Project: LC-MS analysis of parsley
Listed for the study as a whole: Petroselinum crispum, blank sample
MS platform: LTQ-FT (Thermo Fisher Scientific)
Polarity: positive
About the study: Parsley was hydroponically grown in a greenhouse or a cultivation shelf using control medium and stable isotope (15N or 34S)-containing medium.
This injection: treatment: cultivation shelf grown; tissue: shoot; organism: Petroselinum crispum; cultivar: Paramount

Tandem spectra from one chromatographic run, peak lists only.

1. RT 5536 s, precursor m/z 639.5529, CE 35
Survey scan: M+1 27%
219.085 7
387.255 15
389.348 30
405.926 7
406.980 28
597.282 7
611.671 19
620.657 9
621.499 100
622.487 16

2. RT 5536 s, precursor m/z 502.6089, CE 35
273.146 32
331.245 36
373.676 18
385.033 18
389.354 44
453.108 35
474.035 20
484.315 100
485.320 61
493.701 19

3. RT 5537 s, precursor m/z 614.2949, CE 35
257.075 13
365.436 13
521.671 27
537.392 24
554.434 13
567.683 31
577.578 30
595.512 100
596.422 83
597.181 22

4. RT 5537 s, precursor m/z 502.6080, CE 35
217.052 22
327.276 15
389.436 27
402.669 18
453.405 22
466.229 25
471.218 14
484.319 100
484.974 15
485.585 20

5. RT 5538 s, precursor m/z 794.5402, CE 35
363.245 33
580.320 19
613.930 18
632.459 53
648.843 17
680.371 24
727.631 15
751.790 17
756.011 20
776.344 100

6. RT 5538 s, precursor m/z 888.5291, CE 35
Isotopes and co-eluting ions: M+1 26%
545.479 21
557.445 29
589.004 22
620.412 21
659.408 28
699.444 37
715.622 31
731.626 21
869.767 100
870.592 96

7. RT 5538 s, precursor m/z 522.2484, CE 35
184.115 31
293.237 5
503.404 14
504.423 100
505.310 49

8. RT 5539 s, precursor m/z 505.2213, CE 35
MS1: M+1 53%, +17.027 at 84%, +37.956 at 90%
185.107 11
244.949 20
263.074 22
337.332 7
355.261 10
383.204 26
399.057 17
431.398 9
487.373 100
488.393 10

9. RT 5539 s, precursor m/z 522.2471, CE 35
184.059 32
293.355 5
503.703 23
504.452 100
505.257 45

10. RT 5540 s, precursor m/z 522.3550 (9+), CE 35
184.082 30
503.503 6
504.482 100
505.232 49

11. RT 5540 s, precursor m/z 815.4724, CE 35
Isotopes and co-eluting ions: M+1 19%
347.374 40
491.406 70
505.334 30
506.427 41
519.289 61
523.435 70
549.377 27
565.454 45
796.589 100
797.555 90

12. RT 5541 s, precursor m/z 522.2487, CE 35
184.028 29
503.584 13
504.505 100
505.345 22

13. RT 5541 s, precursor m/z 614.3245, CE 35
327.248 12
335.406 14
365.262 19
553.599 12
567.675 36
577.744 15
581.365 12
595.406 100
596.531 90
597.670 11

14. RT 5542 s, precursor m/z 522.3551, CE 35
184.070 28
504.420 100
505.332 37

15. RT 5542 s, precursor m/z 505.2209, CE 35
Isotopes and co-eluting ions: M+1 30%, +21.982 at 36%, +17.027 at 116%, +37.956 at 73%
223.187 12
245.027 28
263.126 24
369.103 11
381.288 12
383.135 49
399.188 19
446.410 11
486.587 34
487.353 100

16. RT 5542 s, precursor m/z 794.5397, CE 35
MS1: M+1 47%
401.343 40
621.368 50
632.337 84
638.619 55
654.723 39
694.514 60
720.717 46
735.827 42
775.603 73
776.602 100

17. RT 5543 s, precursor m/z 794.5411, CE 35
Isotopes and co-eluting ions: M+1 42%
432.492 31
552.730 26
610.701 23
614.175 56
632.235 69
642.429 27
750.447 24
767.439 42
775.843 36
776.487 100

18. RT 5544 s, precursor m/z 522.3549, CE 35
184.009 30
504.445 100
505.222 39

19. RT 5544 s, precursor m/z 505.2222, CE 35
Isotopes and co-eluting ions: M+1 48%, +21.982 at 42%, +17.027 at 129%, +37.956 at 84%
223.218 12
245.054 22
262.985 31
369.209 12
381.236 13
383.312 48
399.160 20
445.373 13
486.540 26
487.241 100

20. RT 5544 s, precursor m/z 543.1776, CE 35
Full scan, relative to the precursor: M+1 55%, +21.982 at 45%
259.071 15
293.253 19
343.287 8
371.098 12
469.463 10
497.456 12
507.774 9
515.397 17
524.429 100
525.530 76

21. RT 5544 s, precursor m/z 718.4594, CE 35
425.246 32
543.201 48
583.534 33
591.437 31
605.402 25
659.917 25
672.028 25
699.607 100
700.538 83
701.415 59

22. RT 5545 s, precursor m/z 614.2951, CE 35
479.253 13
513.077 13
525.205 16
528.497 14
539.187 14
555.706 15
567.483 33
568.456 21
595.433 100
596.447 57

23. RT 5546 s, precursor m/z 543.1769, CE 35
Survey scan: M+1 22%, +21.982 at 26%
259.157 10
371.339 16
409.276 10
413.287 10
455.120 11
469.523 10
483.433 9
494.203 10
524.415 100
525.372 78

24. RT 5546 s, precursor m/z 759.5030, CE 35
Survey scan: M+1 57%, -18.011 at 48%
491.437 29
533.571 26
535.304 29
579.434 24
595.497 36
597.614 27
715.604 42
723.235 23
740.596 23
741.718 100

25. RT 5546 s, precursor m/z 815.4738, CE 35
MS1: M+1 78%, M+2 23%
491.450 100
507.437 39
519.388 58
521.334 28
522.416 25
537.444 43
549.381 30
565.534 54
796.994 58
797.774 63

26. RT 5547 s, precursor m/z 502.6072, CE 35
256.302 10
328.339 12
370.290 11
389.311 17
407.175 9
410.157 11
443.151 9
466.564 28
484.371 100
485.299 47

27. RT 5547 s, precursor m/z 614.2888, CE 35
269.152 14
479.530 16
509.860 16
521.368 16
550.685 20
553.524 13
555.498 20
567.656 27
595.521 100
596.457 49

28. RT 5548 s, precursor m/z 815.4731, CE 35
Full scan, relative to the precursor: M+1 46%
491.393 100
507.318 45
519.447 26
523.151 29
533.532 31
537.339 71
549.428 32
565.419 39
796.841 73
797.709 86

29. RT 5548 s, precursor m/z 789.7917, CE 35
495.321 18
511.403 16
531.267 14
599.558 14
633.639 16
659.581 18
743.595 18
745.598 20
771.535 100
772.339 41

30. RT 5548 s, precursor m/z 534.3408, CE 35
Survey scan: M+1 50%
362.250 9
383.700 10
471.537 7
475.443 12
484.843 8
488.238 7
498.354 7
503.014 14
515.352 27
516.384 100

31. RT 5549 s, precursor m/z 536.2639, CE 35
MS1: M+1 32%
265.158 6
385.130 8
399.176 5
505.184 100
517.908 7

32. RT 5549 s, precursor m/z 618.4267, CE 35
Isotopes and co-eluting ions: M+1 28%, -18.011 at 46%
241.266 11
331.241 11
343.145 11
383.302 19
525.308 24
526.430 17
563.552 13
582.396 60
599.496 84
600.525 100

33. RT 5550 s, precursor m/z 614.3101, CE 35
425.276 22
431.038 10
479.378 12
483.429 9
555.462 11
567.371 20
568.435 11
572.983 14
595.451 100
596.511 70

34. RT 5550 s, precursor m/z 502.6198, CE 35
291.233 11
352.231 11
389.465 13
393.164 13
428.074 14
439.154 15
453.194 33
466.358 15
484.310 100
485.341 56

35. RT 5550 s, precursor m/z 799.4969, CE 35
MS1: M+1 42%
347.298 9
455.366 65
491.520 9
507.478 30
511.406 74
533.343 12
549.404 9
635.642 100
743.324 8
781.506 15

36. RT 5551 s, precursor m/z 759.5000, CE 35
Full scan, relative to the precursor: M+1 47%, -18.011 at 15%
505.433 24
533.485 20
559.551 20
577.555 25
595.503 23
700.909 23
715.555 42
725.407 22
741.386 100
742.052 31

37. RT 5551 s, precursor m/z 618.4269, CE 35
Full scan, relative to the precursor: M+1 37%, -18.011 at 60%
221.122 22
233.138 27
299.084 13
335.321 16
375.015 13
525.570 21
567.593 16
582.449 54
599.466 84
600.455 100

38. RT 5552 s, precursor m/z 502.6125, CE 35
217.136 11
335.358 15
345.365 13
389.344 29
418.265 11
443.349 17
445.333 12
467.203 15
484.351 100
485.355 68

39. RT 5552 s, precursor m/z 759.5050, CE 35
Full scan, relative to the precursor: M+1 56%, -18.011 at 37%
491.505 30
535.449 26
559.448 21
596.895 20
597.618 21
631.665 30
633.547 21
701.753 31
715.554 87
741.502 100

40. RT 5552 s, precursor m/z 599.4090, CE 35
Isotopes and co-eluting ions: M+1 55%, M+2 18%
221.114 33
233.220 13
281.256 9
391.278 12
507.457 100
508.512 47
563.501 16
564.592 9
581.517 86
582.448 54

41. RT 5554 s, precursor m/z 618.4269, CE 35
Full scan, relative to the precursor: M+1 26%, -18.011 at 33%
225.089 18
255.012 18
335.377 15
337.152 16
360.278 15
525.445 28
581.799 43
582.566 53
599.625 100
600.522 66

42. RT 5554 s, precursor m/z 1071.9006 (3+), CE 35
539.430 35
571.648 47
618.387 32
700.591 44
785.654 37
789.959 32
873.652 53
1054.281 100
1220.014 32
1460.289 39

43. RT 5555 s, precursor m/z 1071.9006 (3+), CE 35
513.451 29
595.445 43
597.667 39
767.818 32
775.297 42
779.837 26
957.808 40
973.766 32
1025.685 52
1053.718 100

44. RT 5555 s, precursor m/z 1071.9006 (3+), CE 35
571.724 93
725.280 90
790.013 90
948.539 60
959.635 64
971.225 100
982.464 57
1009.472 58
1041.695 64
1234.823 90

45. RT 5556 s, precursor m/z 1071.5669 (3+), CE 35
497.422 48
759.347 48
880.288 35
945.527 28
984.656 38
1014.027 31
1039.516 37
1043.438 26
1053.656 100
1056.723 41

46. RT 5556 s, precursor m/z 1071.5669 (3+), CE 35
495.435 57
665.516 54
818.049 100
942.262 39
959.321 35
996.482 35
1019.101 52
1053.592 87
1054.917 46
1164.687 61

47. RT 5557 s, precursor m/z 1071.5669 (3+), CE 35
525.727 87
778.639 65
786.289 64
787.669 60
860.549 61
1036.498 67
1054.276 100
1054.982 69
1074.525 59
1438.376 52

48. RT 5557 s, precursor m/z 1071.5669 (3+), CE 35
407.456 70
551.356 34
743.668 27
944.728 53
975.917 33
1011.983 100
1026.712 38
1035.827 44
1052.761 41
1053.704 100

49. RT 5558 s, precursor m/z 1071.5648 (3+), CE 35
533.582 39
675.718 45
759.726 63
830.104 42
857.817 46
887.377 40
913.733 34
957.096 55
1025.613 40
1053.785 100

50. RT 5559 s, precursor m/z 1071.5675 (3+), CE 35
723.467 80
759.615 86
763.054 62
787.463 64
874.155 58
937.707 100
958.562 58
1025.710 63
1031.500 63
1053.909 70

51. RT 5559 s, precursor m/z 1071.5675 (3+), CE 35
328.975 59
538.421 65
817.554 55
885.816 63
987.840 53
1009.748 68
1015.057 95
1215.421 79
1220.720 100
1382.531 63

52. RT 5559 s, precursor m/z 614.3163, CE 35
307.289 7
457.535 10
541.480 7
553.493 10
567.510 9
569.599 11
577.656 8
595.402 100
596.461 42
597.447 14

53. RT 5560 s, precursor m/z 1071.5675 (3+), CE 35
373.857 55
496.607 56
783.943 60
789.343 43
915.860 66
943.884 83
958.759 66
999.682 81
1000.664 49
1052.870 100

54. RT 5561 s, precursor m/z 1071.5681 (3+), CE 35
366.253 77
398.706 100
717.383 82
746.853 82
917.364 97
926.005 70
945.785 63
1010.920 63
1025.727 92
1053.473 63

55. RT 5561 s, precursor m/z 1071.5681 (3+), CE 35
432.165 25
510.714 42
589.443 21
762.014 50
796.621 38
1032.900 27
1043.205 41
1054.402 100
1128.156 47
1235.197 34

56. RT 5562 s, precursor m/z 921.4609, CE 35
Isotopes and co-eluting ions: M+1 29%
643.519 100
757.298 26
759.182 40
760.006 30
786.297 28
847.799 25
875.390 24
885.196 28
902.501 49
903.611 57

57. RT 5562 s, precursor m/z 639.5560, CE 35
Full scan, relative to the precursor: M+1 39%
371.339 9
387.286 19
389.359 53
407.075 31
575.992 9
604.469 10
607.188 9
611.237 19
620.474 14
621.419 100

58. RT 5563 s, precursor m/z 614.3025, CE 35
349.242 13
521.442 16
525.546 15
553.412 50
554.308 15
568.537 14
577.586 11
578.722 18
595.424 100
596.501 63

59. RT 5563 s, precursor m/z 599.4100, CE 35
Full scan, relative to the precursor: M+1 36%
221.086 32
369.289 6
373.459 6
377.340 9
391.449 11
419.316 8
507.431 100
563.400 11
580.659 21
581.605 72

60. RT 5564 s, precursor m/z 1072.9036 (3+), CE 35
522.465 31
623.603 42
655.341 42
862.600 38
961.665 41
991.269 38
1042.487 34
1054.310 100
1268.870 45
1301.858 36

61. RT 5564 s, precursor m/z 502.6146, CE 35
291.068 14
383.891 18
393.424 14
411.889 24
443.110 39
446.219 15
452.855 19
475.386 18
484.325 100
485.424 81

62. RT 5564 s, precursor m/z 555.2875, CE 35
365.318 15
383.246 21
385.259 100
389.220 25
481.537 18
505.233 13
508.877 16
509.661 14
536.394 34
537.425 87

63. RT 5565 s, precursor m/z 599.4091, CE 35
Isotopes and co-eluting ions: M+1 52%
207.056 8
221.186 26
281.214 11
377.279 8
391.373 10
419.434 15
507.381 100
563.537 15
580.367 16
581.457 93

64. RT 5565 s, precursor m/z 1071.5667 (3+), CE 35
677.873 55
915.321 48
960.817 100
999.506 90
1000.689 57
1040.954 47
1042.730 48
1054.572 60
1260.101 83
1292.315 57

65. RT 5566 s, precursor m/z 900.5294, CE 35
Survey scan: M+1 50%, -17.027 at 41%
618.590 20
624.998 22
755.389 19
853.619 23
854.455 32
855.655 27
864.635 25
881.653 74
882.678 100
883.493 24

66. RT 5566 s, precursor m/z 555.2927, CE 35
343.411 6
371.277 9
385.301 100
402.864 10
481.349 6
497.481 6
509.654 10
519.378 6
536.603 34
537.505 45

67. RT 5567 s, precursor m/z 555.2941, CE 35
373.179 9
385.192 100
389.379 11
402.908 7
425.224 7
505.240 8
518.987 12
523.211 11
536.703 41
537.468 42

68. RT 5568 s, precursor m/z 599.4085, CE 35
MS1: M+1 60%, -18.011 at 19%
221.181 40
247.238 9
299.195 12
377.405 11
441.331 10
507.451 100
515.391 9
563.489 16
580.934 24
581.553 69

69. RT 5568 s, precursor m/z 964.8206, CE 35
655.653 26
683.493 24
772.270 17
824.306 28
847.548 17
861.899 17
879.907 17
928.449 36
946.424 100
947.744 17

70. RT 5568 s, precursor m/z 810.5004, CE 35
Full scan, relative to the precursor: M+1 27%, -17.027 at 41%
496.993 20
522.876 20
648.726 24
749.479 20
750.631 35
764.620 20
765.745 29
774.417 31
792.090 77
792.836 100

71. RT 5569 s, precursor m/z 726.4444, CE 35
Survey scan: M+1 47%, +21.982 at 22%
482.166 28
541.336 34
546.944 26
559.636 26
561.604 31
564.121 27
667.408 46
694.336 49
707.810 100
708.562 81

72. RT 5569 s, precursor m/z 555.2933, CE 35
371.355 11
384.308 10
385.237 100
389.386 13
467.314 9
495.536 9
509.250 9
519.422 9
536.951 45
537.756 18

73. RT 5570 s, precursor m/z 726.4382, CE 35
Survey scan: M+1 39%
463.178 26
511.560 21
512.820 23
562.642 19
632.427 20
666.563 19
681.724 33
694.343 38
707.595 56
708.555 100

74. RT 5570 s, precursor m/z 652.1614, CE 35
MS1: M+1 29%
271.093 100
272.178 15
519.129 62
520.176 18
565.068 6
633.357 7

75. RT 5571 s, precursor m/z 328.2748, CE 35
128.940 6
142.905 5
213.083 9
214.139 4
227.128 4
228.203 5
249.184 7
250.208 6
309.209 58
310.299 100

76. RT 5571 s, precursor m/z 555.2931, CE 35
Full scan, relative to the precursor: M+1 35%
221.271 7
343.141 7
371.177 8
385.211 100
389.367 10
497.463 7
509.458 12
536.567 19
537.366 42
538.295 7

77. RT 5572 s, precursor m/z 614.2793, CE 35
431.399 12
511.500 12
521.505 12
540.676 13
552.717 18
553.416 43
554.216 16
567.562 20
595.535 100
596.552 54

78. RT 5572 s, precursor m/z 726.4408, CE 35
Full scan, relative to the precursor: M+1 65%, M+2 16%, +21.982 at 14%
396.150 26
574.833 31
652.593 25
665.537 26
680.500 37
683.379 24
694.376 70
699.526 31
707.402 58
708.455 100

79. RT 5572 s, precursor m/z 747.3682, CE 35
309.216 29
381.213 27
384.204 23
385.190 27
585.871 22
605.428 21
621.993 22
701.809 27
728.524 82
729.624 100

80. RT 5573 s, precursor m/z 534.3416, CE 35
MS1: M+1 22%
361.109 8
401.334 8
464.310 9
466.296 9
475.399 13
488.351 23
498.562 10
515.411 43
516.425 100
517.373 22

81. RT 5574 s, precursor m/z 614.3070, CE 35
433.752 11
521.343 11
553.387 57
554.480 18
569.121 11
581.278 12
585.601 13
595.501 100
596.574 42
597.683 11

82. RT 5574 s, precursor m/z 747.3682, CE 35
384.334 50
385.282 48
469.249 75
519.393 55
575.541 34
584.774 41
587.458 32
673.640 30
728.756 100
729.489 90

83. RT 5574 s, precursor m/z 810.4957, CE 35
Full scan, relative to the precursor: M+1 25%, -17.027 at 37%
448.356 40
496.515 100
505.384 33
600.112 28
638.611 44
764.586 30
778.139 27
791.835 46
792.796 87
793.447 29

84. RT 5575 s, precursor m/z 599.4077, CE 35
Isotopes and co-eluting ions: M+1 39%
221.078 37
262.121 37
281.346 16
391.228 20
507.449 100
508.560 28
563.485 12
564.559 15
581.458 93
582.532 75

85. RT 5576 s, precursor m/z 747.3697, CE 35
384.357 27
385.162 42
469.382 66
519.415 28
584.615 100
602.329 27
687.635 30
688.656 35
728.850 96
729.741 66

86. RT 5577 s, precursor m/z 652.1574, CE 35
271.140 100
272.159 18
519.155 62
520.182 15
565.098 5
633.456 4

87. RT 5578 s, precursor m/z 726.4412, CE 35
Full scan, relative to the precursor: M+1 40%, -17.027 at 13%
444.669 22
503.330 23
511.509 25
532.160 28
641.482 33
683.220 27
691.472 23
699.598 45
708.690 49
709.408 100

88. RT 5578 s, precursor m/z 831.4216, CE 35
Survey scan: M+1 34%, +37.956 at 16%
521.203 24
581.347 23
666.259 47
707.596 31
745.369 100
766.510 24
787.441 20
800.682 20
812.518 47
813.562 97

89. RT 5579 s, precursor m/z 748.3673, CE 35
389.200 23
469.214 61
470.179 36
496.393 20
519.485 48
566.503 25
663.227 33
690.521 35
729.645 81
730.463 100

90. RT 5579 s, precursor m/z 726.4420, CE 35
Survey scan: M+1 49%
407.357 47
411.389 53
419.353 44
525.388 39
529.394 60
550.104 37
681.659 54
708.666 100
709.529 85
710.373 57

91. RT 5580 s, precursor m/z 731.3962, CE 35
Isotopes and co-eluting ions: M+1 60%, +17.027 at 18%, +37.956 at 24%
453.238 100
519.447 71
712.581 5

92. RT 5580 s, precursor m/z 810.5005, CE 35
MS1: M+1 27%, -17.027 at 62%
419.167 38
420.383 50
541.465 37
613.789 32
614.729 29
706.544 38
747.241 30
757.623 39
791.715 100
792.810 82

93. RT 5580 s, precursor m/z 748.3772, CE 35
468.467 78
519.874 50
547.898 29
575.517 38
576.331 35
673.463 25
703.591 31
711.546 28
729.756 100
730.696 63

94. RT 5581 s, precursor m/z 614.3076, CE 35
359.379 10
367.320 10
410.361 9
553.521 39
567.570 21
568.353 9
585.672 10
595.468 100
596.380 38
597.351 18

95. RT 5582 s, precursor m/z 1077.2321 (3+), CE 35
572.434 25
795.693 29
888.662 34
898.618 24
918.633 37
985.214 27
1033.748 22
1058.757 59
1059.703 100
1362.370 30

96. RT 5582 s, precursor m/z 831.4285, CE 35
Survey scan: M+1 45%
519.424 26
549.566 32
553.762 22
707.523 24
745.466 79
784.954 23
798.208 23
799.523 35
812.613 82
813.624 100

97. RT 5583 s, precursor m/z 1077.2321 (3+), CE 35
684.459 86
774.807 44
915.137 46
926.706 97
962.680 72
1014.766 45
1017.081 100
1058.686 58
1059.653 62
1061.806 60

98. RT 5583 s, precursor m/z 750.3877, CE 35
570.564 28
586.517 4
588.479 100
731.576 5
732.632 13

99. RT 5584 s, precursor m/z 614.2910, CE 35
369.336 14
498.943 13
521.507 18
539.495 13
553.378 50
555.467 16
568.356 14
595.552 100
596.470 84
597.348 24

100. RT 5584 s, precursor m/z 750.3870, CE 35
569.934 6
570.562 22
588.447 100
705.601 5
731.503 8
732.478 10

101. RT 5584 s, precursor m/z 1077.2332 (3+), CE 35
685.512 34
731.423 36
796.352 43
945.651 32
986.980 38
990.346 32
1032.041 100
1033.661 32
1058.923 78
1059.808 75

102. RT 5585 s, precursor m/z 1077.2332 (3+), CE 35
744.771 51
775.647 47
865.814 37
993.608 51
1028.438 42
1031.076 44
1031.994 68
1059.430 61
1060.176 38
1078.994 100

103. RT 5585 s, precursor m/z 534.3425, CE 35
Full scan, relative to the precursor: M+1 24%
309.372 12
474.524 15
476.312 13
487.236 11
488.297 18
489.006 20
490.422 13
515.429 48
516.440 100
517.390 11

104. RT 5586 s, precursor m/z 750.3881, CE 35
570.491 23
588.388 100
732.490 5

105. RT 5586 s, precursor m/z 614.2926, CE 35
465.537 13
477.206 17
539.231 19
553.488 16
565.372 16
567.345 16
568.546 18
577.359 18
595.467 100
596.439 76

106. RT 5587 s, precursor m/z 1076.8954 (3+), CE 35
618.845 68
791.507 61
861.776 61
931.931 65
1003.829 69
1033.345 64
1040.774 65
1042.020 86
1058.824 100
1059.734 61

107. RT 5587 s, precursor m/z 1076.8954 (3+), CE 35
834.575 42
894.809 57
920.992 53
929.703 41
965.756 66
973.270 44
978.616 34
990.515 65
1000.974 49
1058.717 100

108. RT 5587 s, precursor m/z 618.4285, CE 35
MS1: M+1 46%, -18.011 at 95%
221.087 13
307.063 28
525.476 31
561.445 12
571.466 21
581.968 16
582.662 16
599.595 100
600.589 46
601.506 26

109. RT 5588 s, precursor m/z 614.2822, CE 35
311.928 16
323.163 17
477.403 19
541.692 20
553.142 29
554.224 30
567.664 45
577.943 25
595.436 100
596.461 51

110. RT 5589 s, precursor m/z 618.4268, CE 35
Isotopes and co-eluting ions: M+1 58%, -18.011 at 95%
223.076 13
307.141 36
525.461 22
559.506 20
571.616 19
572.424 16
582.424 39
599.610 100
600.535 97
601.426 41

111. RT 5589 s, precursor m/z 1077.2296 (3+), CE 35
562.349 33
853.794 51
863.635 40
901.911 54
942.349 39
943.838 100
946.456 58
1019.896 60
1031.044 39
1079.386 55

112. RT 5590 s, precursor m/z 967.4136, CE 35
684.732 29
697.667 26
833.656 26
918.266 24
922.035 27
922.814 26
930.528 27
948.639 98
949.583 100
950.423 26

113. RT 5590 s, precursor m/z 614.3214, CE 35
389.372 14
539.417 32
553.435 23
554.590 13
567.511 19
577.439 28
578.446 13
595.478 100
596.396 70
597.343 40

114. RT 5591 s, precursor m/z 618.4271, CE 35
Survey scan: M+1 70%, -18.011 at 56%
221.178 19
307.151 29
525.789 16
561.934 17
573.454 17
581.886 22
582.594 19
599.550 100
600.636 83
601.509 27

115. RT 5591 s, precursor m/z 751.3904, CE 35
570.457 18
571.406 24
588.398 87
589.447 100
649.156 5
707.644 5
732.679 7
733.538 9

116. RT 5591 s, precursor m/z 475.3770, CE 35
215.000 11
223.215 10
325.294 9
419.188 11
421.393 15
431.486 9
439.398 100
456.739 20
457.377 71
459.309 8

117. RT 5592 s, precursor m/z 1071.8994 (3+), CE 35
325.314 59
770.544 65
787.628 47
791.243 41
830.987 41
837.767 49
897.572 46
1036.577 44
1053.716 100
1054.642 76

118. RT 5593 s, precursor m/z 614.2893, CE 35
227.250 19
540.330 10
541.525 10
553.304 23
567.571 12
577.676 17
578.599 13
595.371 100
596.547 39
597.532 21
